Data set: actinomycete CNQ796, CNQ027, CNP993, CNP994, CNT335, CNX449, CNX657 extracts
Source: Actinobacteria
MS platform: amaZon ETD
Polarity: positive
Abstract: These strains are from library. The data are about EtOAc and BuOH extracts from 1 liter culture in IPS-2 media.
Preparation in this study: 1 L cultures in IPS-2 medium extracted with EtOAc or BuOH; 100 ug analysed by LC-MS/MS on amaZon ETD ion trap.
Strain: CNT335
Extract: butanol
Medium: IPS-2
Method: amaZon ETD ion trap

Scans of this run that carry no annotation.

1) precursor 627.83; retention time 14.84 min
major (> 30 %): [530.64, 570.29, 591.89, 597.25, 608.28, 609.27, 610.19, 612.30]
moderate (5–30 %): [330.15, 357.10, 441.20, 459.21, 461.15, 485.92, 495.15, 513.21, 545.01, 545.77, 552.43, 554.08, 555.01, 559.76, 569.38, 577.13, 582.52, 583.38, 586.88, 589.85, 590.30, 591.17, 594.88, 599.39, 604.63, 609.59, 611.33, 616.73]

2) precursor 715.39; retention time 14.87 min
major (> 30 %): [285.88, 313.13, 543.17, 545.73, 571.76, 622.40, 649.63, 665.76, 669.66, 671.38, 674.60, 676.67, 678.23, 679.29, 680.26, 681.14, 695.29, 696.53, 697.27, 698.27, 699.47, 703.38, 705.88, 708.12]
moderate (5–30 %): [478.13, 519.01, 539.38, 555.01, 578.13, 600.16, 606.51, 618.13, 620.32, 635.19, 667.29, 688.13]

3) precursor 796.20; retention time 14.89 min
major (> 30 %): [629.32, 634.12, 661.63, 662.26, 682.32, 699.38, 709.76, 720.72, 746.13, 756.63, 758.52, 759.23, 760.28, 770.88, 777.42, 777.75, 778.23, 780.32]
moderate (5–30 %): [360.25, 435.25, 497.13, 546.01, 615.63, 650.25, 665.32, 712.51, 722.26, 728.51, 736.86, 755.50, 760.75, 771.91, 774.01, 778.81, 779.33, 787.15]

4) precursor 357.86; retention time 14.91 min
major (> 30 %): [199.35, 242.57, 297.25, 310.29, 311.14, 312.19, 313.06, 314.32, 329.07, 333.99, 335.94, 338.07, 338.73, 339.21, 340.13, 341.23, 341.53, 346.16, 348.06]
moderate (5–30 %): [212.14, 225.90, 227.31, 242.23, 270.28, 271.12, 274.11, 291.21, 296.20, 316.15, 325.71, 328.28, 329.84, 331.78, 334.67, 340.42, 347.60]

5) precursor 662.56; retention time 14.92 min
major (> 30 %): [495.32, 496.33, 551.37, 607.42, 626.38, 643.27, 644.33, 645.33]
moderate (5–30 %): [314.27, 430.17, 438.21, 461.27, 473.25, 495.59, 530.14, 548.32, 551.74, 552.33, 555.13, 572.46, 577.25, 583.35, 590.26, 607.72, 608.45, 625.35, 627.30, 628.29, 628.95, 639.27, 641.26, 644.55, 645.79, 646.26, 651.87, 653.33]

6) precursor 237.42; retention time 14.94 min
major (> 30 %): [213.96]
moderate (5–30 %): [101.88, 121.28, 163.38, 166.38, 170.75, 181.88, 183.38, 191.13, 192.05, 195.10, 197.25, 198.14, 199.13, 203.20, 204.01, 204.51, 206.34, 209.38, 214.23, 214.88, 216.17, 219.35, 220.14, 220.90, 227.68, 229.88, 230.75, 237.16]
minor (≤ 5 %): [135.38, 145.50, 154.13, 196.28, 208.13, 221.25, 225.62]

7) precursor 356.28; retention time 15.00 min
major (> 30 %): [226.32, 290.88, 296.80, 309.11, 311.20, 323.17, 331.34, 337.15, 338.10, 339.25, 340.11, 343.26, 345.63, 346.13, 347.26, 347.78, 350.26]
moderate (5–30 %): [282.95, 284.95, 286.52, 297.30, 310.18, 310.38, 315.07, 320.19, 321.32, 324.11, 325.43, 327.12, 330.17, 331.64, 332.17, 337.39, 339.52, 340.50, 346.76]

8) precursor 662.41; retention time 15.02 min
major (> 30 %): [495.33, 551.35, 552.31, 607.43, 608.38, 626.34, 627.44, 644.39, 645.25]
moderate (5–30 %): [314.16, 315.26, 443.33, 461.27, 466.34, 496.33, 500.13, 515.31, 546.27, 547.13, 551.54, 571.23, 573.76, 585.26, 595.04, 601.31, 607.68, 614.26, 628.35, 629.04, 631.26, 642.21, 643.13, 644.67, 645.62, 646.38, 653.18]

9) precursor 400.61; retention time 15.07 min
major (> 30 %): [338.43, 340.36, 381.27, 382.20, 383.10, 384.15, 391.63]
moderate (5–30 %): [267.17, 269.26, 270.23, 273.26, 287.22, 310.16, 315.25, 341.39, 345.24, 347.10, 353.02, 354.19, 355.51, 356.17, 359.12, 363.35, 366.01, 368.22, 369.17, 371.76, 375.72, 376.92, 378.56, 382.53, 383.33, 386.79, 389.64, 390.06, 390.76]

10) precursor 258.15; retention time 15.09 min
major (> 30 %): [121.40, 248.79]
moderate (5–30 %): [103.64, 111.63, 149.27, 150.26, 159.00, 171.13, 173.46, 191.33, 202.25, 211.25, 212.34, 216.20, 217.01, 219.76, 222.13, 225.38, 227.27, 229.22, 230.13, 231.17, 236.00, 237.24, 239.13, 239.39, 240.06, 241.10, 241.34, 241.97, 247.76, 249.20, 249.88, 250.76]
minor (≤ 5 %): [115.59, 181.14]

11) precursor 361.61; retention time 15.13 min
major (> 30 %): [219.38, 272.28, 314.18, 316.16, 317.20, 342.39, 343.18, 344.07, 352.82]
moderate (5–30 %): [181.26, 213.22, 217.24, 245.03, 247.44, 249.16, 277.27, 282.15, 287.18, 296.13, 299.13, 301.09, 304.63, 306.38, 315.24, 321.99, 324.17, 326.26, 327.21, 328.26, 330.14, 333.18, 345.01, 345.51, 346.48, 347.12, 352.01]

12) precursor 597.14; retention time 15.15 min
major (> 30 %): [562.32, 577.36, 578.34, 579.36, 580.10, 581.12, 586.68, 589.37]
moderate (5–30 %): [299.88, 322.20, 337.26, 357.22, 383.04, 403.25, 405.16, 416.38, 446.01, 481.30, 485.88, 508.63, 523.22, 524.56, 534.31, 548.82, 551.44, 553.14, 561.08, 561.63, 562.97, 566.12, 573.38, 577.65, 578.51, 580.53, 583.88, 586.13]

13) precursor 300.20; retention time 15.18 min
major (> 30 %): [213.02, 240.35, 255.17, 259.04, 263.16, 265.28, 277.18, 278.13, 281.25, 282.15, 282.63, 283.15, 284.07, 290.18]
moderate (5–30 %): [188.16, 198.25, 225.12, 227.06, 231.38, 235.51, 239.21, 242.00, 243.26, 244.32, 257.42, 258.02, 266.51, 267.13, 268.22, 273.25, 276.20, 285.38, 290.76, 292.17, 292.76, 297.38]

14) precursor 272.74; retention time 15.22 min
major (> 30 %): [184.26, 202.15, 227.30, 228.24, 230.09, 239.01, 253.30, 253.51, 254.95, 256.18, 262.78, 263.32, 263.86]
moderate (5–30 %): [159.38, 173.20, 177.38, 184.54, 193.25, 197.02, 199.38, 202.50, 211.28, 215.25, 225.30, 226.23, 229.19, 230.63, 234.13, 240.76, 241.96, 244.08, 246.21, 250.22, 254.26, 264.88, 265.88]

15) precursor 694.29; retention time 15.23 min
major (> 30 %): [338.10, 362.25, 363.13, 436.26, 559.00, 563.45, 575.29, 577.20, 582.40, 596.76, 602.26, 606.63, 636.18, 652.11, 656.43, 656.89, 657.81, 658.92, 670.63, 674.41, 675.43, 676.31, 677.38, 678.36, 680.47, 681.26, 683.76, 684.58]
moderate (5–30 %): [551.31, 562.80, 578.37, 622.76, 646.01, 653.26, 675.71, 683.26]

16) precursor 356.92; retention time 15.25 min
major (> 30 %): [270.35, 311.20, 312.06, 326.13, 330.16, 337.20, 338.11, 339.10, 340.22, 346.71]
moderate (5–30 %): [150.90, 153.38, 227.36, 242.42, 277.63, 281.29, 283.29, 285.01, 293.37, 294.18, 296.20, 301.64, 309.27, 310.24, 319.47, 320.28, 321.43, 324.63, 325.21, 327.27, 328.15, 334.09, 339.45, 340.69, 341.16, 347.20]

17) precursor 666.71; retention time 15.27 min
major (> 30 %): [339.39, 647.30, 649.32]
moderate (5–30 %): [358.96, 429.22, 451.13, 456.13, 493.28, 494.10, 523.18, 551.29, 552.29, 555.22, 568.26, 569.26, 586.13, 596.15, 608.50, 609.06, 609.51, 610.43, 620.44, 624.09, 628.21, 629.27, 629.81, 630.48, 632.02, 646.58, 647.68, 648.35, 650.33, 653.06, 654.88, 657.40, 658.25]

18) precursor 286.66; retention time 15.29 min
major (> 30 %): [149.51, 159.27, 188.38, 201.29, 215.29, 241.18, 243.20, 249.35, 263.04, 264.24, 265.30, 267.12, 268.15, 269.11, 270.17, 272.26]
moderate (5–30 %): [112.63, 121.49, 172.26, 173.45, 184.30, 199.25, 200.13, 216.40, 224.15, 244.19, 245.26, 245.82, 255.13, 264.63, 268.56, 270.38, 276.25, 278.25, 284.94, 286.83]

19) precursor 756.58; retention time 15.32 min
major (> 30 %): [491.26, 592.26, 594.88, 683.26, 683.80, 697.64, 705.18, 711.16, 716.47, 719.03, 736.32, 737.40, 738.44, 739.39, 740.55, 741.26]
moderate (5–30 %): [347.15, 394.99, 544.00, 613.13, 626.37, 636.25, 640.01, 646.13, 647.38, 658.63, 670.51, 705.88, 721.36, 725.01, 734.43, 734.78, 736.68, 737.98, 745.42, 745.91]

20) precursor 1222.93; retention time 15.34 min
major (> 30 %): [1040.14, 1222.91, 1223.17]
moderate (5–30 %): [878.08]
minor (≤ 5 %): [878.28, 1040.41]

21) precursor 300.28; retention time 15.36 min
major (> 30 %): [255.29, 256.26, 276.93, 281.18, 282.14, 283.14, 283.74, 284.19]
moderate (5–30 %): [131.63, 141.26, 190.01, 195.21, 198.26, 211.00, 218.15, 226.01, 229.38, 239.20, 241.05, 257.00, 258.38, 263.11, 264.56, 268.13, 269.19, 270.01, 271.84, 273.14, 278.13, 278.76, 284.88, 286.01, 290.13, 291.33, 293.63, 297.51]

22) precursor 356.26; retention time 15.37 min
major (> 30 %): [313.03, 313.92, 319.22, 325.19, 331.37, 332.26, 337.10, 338.13, 338.75, 339.20, 339.93, 340.58]
moderate (5–30 %): [241.51, 243.27, 269.06, 277.76, 283.18, 285.13, 296.26, 302.49, 307.63, 309.14, 312.22, 316.76, 319.88, 323.93, 329.20, 332.76, 333.66, 334.35, 335.73, 337.38, 347.12, 348.48, 348.75, 352.26]

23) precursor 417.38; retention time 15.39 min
major (> 30 %): [354.45, 356.31, 373.12, 398.22, 399.18, 399.97, 401.08, 402.13]
moderate (5–30 %): [184.18, 255.26, 256.20, 273.50, 279.22, 300.26, 301.14, 304.27, 312.58, 313.29, 319.17, 342.14, 348.39, 352.80, 372.21, 381.05, 383.13, 383.98, 386.21, 390.30, 391.17, 392.77, 397.29, 398.62, 399.49, 400.38, 406.79, 409.19]

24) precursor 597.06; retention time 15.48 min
major (> 30 %): [453.27, 484.22, 492.11, 512.56, 521.19, 552.18, 559.97, 562.91, 577.23, 578.23, 579.26, 580.18, 580.53, 581.26, 584.81, 587.63]
moderate (5–30 %): [322.33, 357.00, 433.18, 464.22, 472.88, 481.06, 502.87, 531.26, 539.15, 544.74, 553.24, 557.38, 560.49, 566.32, 571.33, 578.46, 588.26, 590.00, 595.26, 597.42]

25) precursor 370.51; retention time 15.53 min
major (> 30 %): [334.08, 352.07]
moderate (5–30 %): [288.07, 290.06, 298.11, 306.13, 316.12, 324.14, 334.34, 335.08, 336.09, 353.11, 354.07]
minor (≤ 5 %): [299.19, 335.36, 351.25, 355.03]

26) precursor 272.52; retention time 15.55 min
major (> 30 %): [153.40, 184.34, 201.36, 202.16, 213.14, 224.13, 225.22, 228.20, 229.25, 236.51, 243.21, 246.19, 251.13, 253.22, 254.07, 255.17, 255.38, 256.32, 256.50, 257.07, 262.73, 263.47]
moderate (5–30 %): [142.59, 147.38, 154.42, 159.35, 173.46, 182.30, 183.54, 185.37, 188.13, 205.04, 221.76, 243.92, 249.98, 265.13]

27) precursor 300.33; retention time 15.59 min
major (> 30 %): [181.26, 189.32, 243.35, 253.29, 254.24, 255.24, 258.05, 261.10, 263.29, 265.63, 269.38, 281.15, 282.19, 283.14, 283.87, 284.23, 290.14, 293.26, 294.76]
moderate (5–30 %): [157.25, 179.10, 188.34, 222.13, 225.25, 235.16, 239.20, 240.21, 245.26, 256.13, 260.14, 276.09, 276.82, 279.32, 285.13, 286.21, 291.31]

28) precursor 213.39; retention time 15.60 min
major (> 30 %): [137.50, 149.01, 150.38, 169.43, 173.14, 191.04, 194.27, 194.87, 195.23, 195.97, 197.23, 201.13, 204.08, 205.58]
moderate (5–30 %): [113.63, 153.62, 158.34, 161.12, 166.19, 168.36, 170.25, 171.19, 174.13, 175.38, 176.25, 177.51, 184.19, 185.12, 187.38, 192.62, 197.50, 199.12, 210.12]

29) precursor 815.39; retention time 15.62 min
major (> 30 %): [355.07, 356.01, 503.15, 531.13, 698.88, 758.00, 778.13, 779.05, 787.69, 788.88, 796.45, 797.36, 806.01]
moderate (5–30 %): [269.12, 285.02, 299.25, 382.26, 545.26, 585.09, 623.38, 633.29, 653.47, 667.26, 688.38, 700.13, 741.71, 758.38, 773.64, 779.48, 780.95, 786.38, 797.56, 798.28, 799.25, 804.40, 806.51]

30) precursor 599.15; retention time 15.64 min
major (> 30 %): [310.13, 366.14, 395.24, 483.19, 484.35, 521.30, 534.22, 537.15, 541.90, 548.51, 551.24, 551.76, 553.19, 555.16, 555.68, 561.08, 562.16, 562.83, 563.29, 565.29, 569.34, 570.24, 573.39, 579.31, 580.26, 580.51, 581.14, 582.20, 583.46, 584.38, 588.68, 590.43, 590.69, 591.18]
moderate (5–30 %): [456.26, 472.42]
